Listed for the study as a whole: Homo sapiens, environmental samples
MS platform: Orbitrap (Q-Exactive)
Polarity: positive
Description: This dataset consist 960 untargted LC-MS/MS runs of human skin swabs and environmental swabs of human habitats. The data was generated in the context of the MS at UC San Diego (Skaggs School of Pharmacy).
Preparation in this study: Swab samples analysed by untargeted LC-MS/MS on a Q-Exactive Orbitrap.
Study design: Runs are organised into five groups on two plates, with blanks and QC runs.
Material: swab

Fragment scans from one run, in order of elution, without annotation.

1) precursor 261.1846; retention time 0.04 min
261.1846 999
149.0250 125
205.1249 98
116.0539 35
163.1131 35
121.0662 25
206.1259 23
193.9881 22

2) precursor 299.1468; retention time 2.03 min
299.1457 999
143.0944 205
86.0969 196
223.1450 194
95.0496 191
99.0444 190
195.1001 162
123.0418 158
281.1418 151
137.0724 126

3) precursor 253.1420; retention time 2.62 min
253.1410 999
109.0651 194
175.1116 192
217.1220 180
235.1367 171
209.1202 171
95.0496 158
135.0803 157
107.0858 138
211.0750 137

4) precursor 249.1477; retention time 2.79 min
249.1502 999
159.0803 274
191.1052 253
133.1012 235
131.0857 227
93.0702 227
187.0782 221
123.0805 210
189.1272 210
145.1012 186

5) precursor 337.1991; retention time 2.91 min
337.1978 999
95.0495 37
109.0650 36
99.0444 35
319.1936 34
120.0810 27
123.0819 27
125.0962 26
107.0493 25
107.0860 25

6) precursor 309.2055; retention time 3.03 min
309.2082 999
107.0857 657
99.0444 625
125.0961 581
123.0805 531
109.0651 522
127.1117 499
93.0703 480
119.0856 430
127.0753 423

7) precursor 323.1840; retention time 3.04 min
323.1880 999
99.0443 162
123.0805 124
111.0806 119
125.0960 113
109.0649 109
135.0803 100
95.0496 98
207.0993 88
107.0858 87

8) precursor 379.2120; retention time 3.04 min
379.2174 999
99.0443 37
125.0960 37
109.0662 31
319.1940 30
336.2141 28
107.0858 26
123.0806 24
307.1570 24
95.0496 24

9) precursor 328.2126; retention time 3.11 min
183.1013 999
125.0962 999
107.0858 994
99.0444 944
202.1070 708
81.0704 706
123.0805 667
153.0928 635
95.0859 627
127.1117 582

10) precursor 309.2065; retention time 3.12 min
99.0443 999
125.0961 868
107.0869 735
123.0805 712
93.0702 703
121.1012 701
127.1117 693
309.2090 668
109.0649 636
127.0753 583

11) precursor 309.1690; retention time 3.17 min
309.1671 999
99.0455 147
123.0805 135
107.0857 133
125.0960 131
109.0650 110
127.1117 109
81.0703 103
121.1012 102
93.0713 100

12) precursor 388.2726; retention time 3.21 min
99.0444 999
109.0652 700
125.0977 649
123.0807 607
107.0858 598
307.1893 554
95.0859 527
97.0652 522
163.1139 505
165.0930 484

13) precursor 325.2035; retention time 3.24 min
325.2042 999
99.0444 735
95.0860 652
93.0703 619
76.0399 618
107.0858 600
81.0704 575
251.1618 551
123.0806 530
125.0963 514

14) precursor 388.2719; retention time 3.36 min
99.0444 999
181.0493 905
125.0962 904
291.2003 802
107.0859 748
137.0597 702
167.0724 691
143.1065 689
123.0820 622
81.0704 579

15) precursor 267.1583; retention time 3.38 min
267.1613 999
249.1481 475
99.0444 472
81.0704 442
93.0704 399
95.0861 394
107.0857 365
209.1171 355
121.1013 337
123.0807 319

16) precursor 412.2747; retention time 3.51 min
412.2719 999
99.0444 606
125.0962 604
107.0858 493
209.1168 441
109.0652 401
123.0804 386
95.0859 371
149.0980 361
183.1013 354

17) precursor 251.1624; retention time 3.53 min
251.1615 999
93.0703 75
107.0859 74
133.1013 65
81.0712 65
95.0860 65
109.1015 64
175.1141 61
247.0855 59
147.1165 59

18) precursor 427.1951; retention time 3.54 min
99.0444 999
125.0962 906
177.0570 892
139.0754 714
107.0857 712
183.0627 674
123.0440 646
267.1198 634
123.0806 569
93.0712 555

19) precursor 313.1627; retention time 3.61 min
313.1617 999
149.0596 134
125.0961 125
123.1183 117
81.0703 103
107.0857 85
109.1015 85
99.0443 84
283.0955 83
125.0599 76

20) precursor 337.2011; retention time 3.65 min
337.2040 999
107.0858 119
95.0869 105
109.0662 100
85.0401 84
81.0704 81
121.1014 81
93.0703 79
99.0443 77
149.0959 76

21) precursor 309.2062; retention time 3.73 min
309.2087 999
291.1997 701
107.0857 631
125.0960 547
205.1223 536
99.0444 528
95.0858 496
223.1326 479
123.0807 387
93.0702 386

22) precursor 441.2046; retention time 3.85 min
125.0962 999
107.0860 911
99.0445 873
245.0694 713
93.0702 704
95.0860 649
133.1011 648
123.0804 645
263.0803 630
375.2120 613

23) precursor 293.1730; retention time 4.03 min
293.1769 999
93.0703 589
95.0859 511
107.0858 479
123.0418 473
81.0705 433
275.2046 396
99.0444 382
121.1011 368
149.0962 365

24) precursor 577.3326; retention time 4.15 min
577.3347 999
125.0961 150
463.2673 146
363.2142 133
461.2484 130
361.1976 122
437.2495 121
519.2910 106
521.3065 95
379.2087 87

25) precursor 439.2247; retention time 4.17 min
439.2272 999
95.0869 221
227.1270 211
125.0963 173
107.0860 169
149.0961 154
93.0703 148
163.1138 145
99.0446 140
121.1029 140

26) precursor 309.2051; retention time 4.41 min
309.2088 999
291.1949 776
95.0859 737
81.0704 683
109.1014 628
107.0858 606
93.0703 549
99.0809 466
121.1015 433
99.0443 426

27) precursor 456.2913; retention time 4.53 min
163.0751 999
125.0961 854
99.0444 848
107.0857 839
95.0860 776
227.1273 773
93.0703 756
81.0703 682
149.0596 560
109.0648 551
